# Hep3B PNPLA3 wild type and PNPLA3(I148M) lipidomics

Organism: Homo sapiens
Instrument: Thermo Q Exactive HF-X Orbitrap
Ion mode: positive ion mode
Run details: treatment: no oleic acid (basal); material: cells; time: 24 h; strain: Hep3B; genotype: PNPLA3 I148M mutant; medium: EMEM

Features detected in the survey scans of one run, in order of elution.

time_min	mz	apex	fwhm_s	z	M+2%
9.42	337.2732	1.6e6	28	-	-
9.42	704.1878	7.3e5	11	-	-
9.42	1488.0027	6.7e5	4	1	-
9.44	621.4867	3.3e6	7	1	-
9.44	784.4882	2.8e6	6	1	-
9.44	704.4644	2.5e6	14	1	-
9.44	1466.0214	2.3e6	8	1	50
9.44	812.5234	1.3e6	7	1	73
9.44	905.5155	1.2e6	6	1	-
9.44	816.5737	1.2e6	9	-	-
9.44	1517.0379	6.6e5	6	-	-
9.44	338.2768	6.3e5	4	-	-
9.45	874.5573	1.5e6	8	1	-
9.45	724.4924	1.1e6	7	1	-
9.48	776.5189	6.0e6	12	1	-
9.48	880.5852	3.1e6	12	1	19
9.48	909.5470	2.3e6	10	1	-
9.48	1492.0351	9.4e5	8	1	54
9.48	521.4563	8.3e5	10	-	-
9.50	926.5743	7.9e6	9	1	21
9.50	649.5180	5.0e6	9	1	12
9.50	698.5559	1.1e6	9	1	-
9.50	770.4969	6.7e5	17	-	-
9.51	1458.0506	1.1e6	9	1	-
9.53	730.5970	2.2e6	27	-	-
9.53	1484.0646	1.2e6	14	1	-
9.54	1434.0516	2.8e6	12	1	42
9.54	740.0124	6.8e5	14	-	-
9.54	753.0203	6.7e5	8	-	-
9.54	814.4905	6.3e5	13	-	-
9.56	608.4642	3.9e6	13	-	-
9.56	768.4928	3.7e6	18	1	-
9.56	730.6145	3.1e6	24	1	-
9.56	1460.0672	1.9e6	17	1	-
9.56	820.5081	1.2e6	16	-	-
9.56	730.1791	7.3e5	14	-	-
9.56	730.9158	6.5e5	9	-	-
9.57	750.5065	6.0e6	8	1	-
9.57	677.5589	3.9e6	11	1	14
9.57	659.5120	6.3e5	32	-	-
9.59	549.4870	2.2e6	7	1	-
9.60	609.4666	1.6e6	13	-	-
9.60	734.5492	1.5e6	24	-	-
9.60	801.5968	1.1e6	12	-	-
9.60	1538.0418	7.7e5	8	1	-
9.60	708.4791	7.4e5	10	-	-
9.62	566.4179	5.0e6	9	1	10
9.62	623.5022	2.2e6	9	-	-
9.62	830.4965	1.5e6	8	1	-
9.62	791.5609	1.2e6	29	-	-
9.62	571.4714	1.1e6	4	1	-
9.62	731.6009	9.2e5	21	-	-
9.62	888.4964	7.4e5	13	-	-
9.65	704.4653	6.3e5	4	-	-
9.66	575.5031	7.2e6	9	1	-
9.66	852.5590	6.8e6	9	1	-
9.66	742.5374	3.4e6	44	-	-
9.66	818.5075	1.4e6	11	1	-
9.66	1418.0201	1.2e6	8	1	-
9.66	775.5772	1.1e6	26	-	-
9.66	856.5107	8.3e5	12	-	-
9.67	547.4715	2.9e6	7	1	-
9.67	790.5571	2.3e6	29	-	-
9.67	736.3410	1.8e6	22	-	-
9.67	724.8022	1.8e6	22	-	-
9.67	1510.0840	1.3e6	15	1	46
9.67	710.4732	1.3e6	6	1	-
9.67	837.5374	9.9e5	14	-	-
9.67	736.5461	9.3e5	14	1	-
9.67	774.2186	8.9e5	14	-	-
9.67	784.5662	8.3e5	15	-	-
9.67	725.7926	7.9e5	26	-	-
9.67	737.3564	7.9e5	26	-	-
9.67	786.9631	6.9e5	15	-	-
9.71	774.5714	1.9e6	28	-	-
9.71	857.5135	1.0e6	7	1	-
9.71	577.5102	7.9e5	12	-	-
9.71	925.2688	7.9e5	4	-	-
9.72	708.5539	1.0e6	11	-	-
9.72	1462.0754	9.7e5	19	-	-
9.72	924.2690	7.9e5	13	-	-
9.72	799.5682	6.9e5	9	1	-
9.74	672.5242	1.1e6	67	-	-
9.75	711.5404	4.6e6	16	-	-
9.75	1589.0650	1.3e6	8	1	52
9.76	881.5145	4.1e6	5	1	21
9.76	1597.0322	2.4e6	5	1	57
9.76	1249.7386	2.3e6	6	1	22
9.76	1040.6731	2.1e6	7	1	-
9.76	798.5626	1.7e6	10	-	-
9.76	1735.0869	1.3e6	4	1	-
9.76	721.5859	1.3e6	10	1	-
9.76	766.5945	1.3e6	17	-	-
9.76	325.2734	1.1e6	13	-	-
9.76	340.2925	8.3e5	17	-	-
9.76	897.4823	7.5e5	5	-	-
9.76	580.4704	7.4e5	13	-	-
9.78	1227.7566	6.8e6	7	1	27
9.78	788.5221	4.2e6	9	1	-
9.78	1244.7822	2.9e6	6	1	29
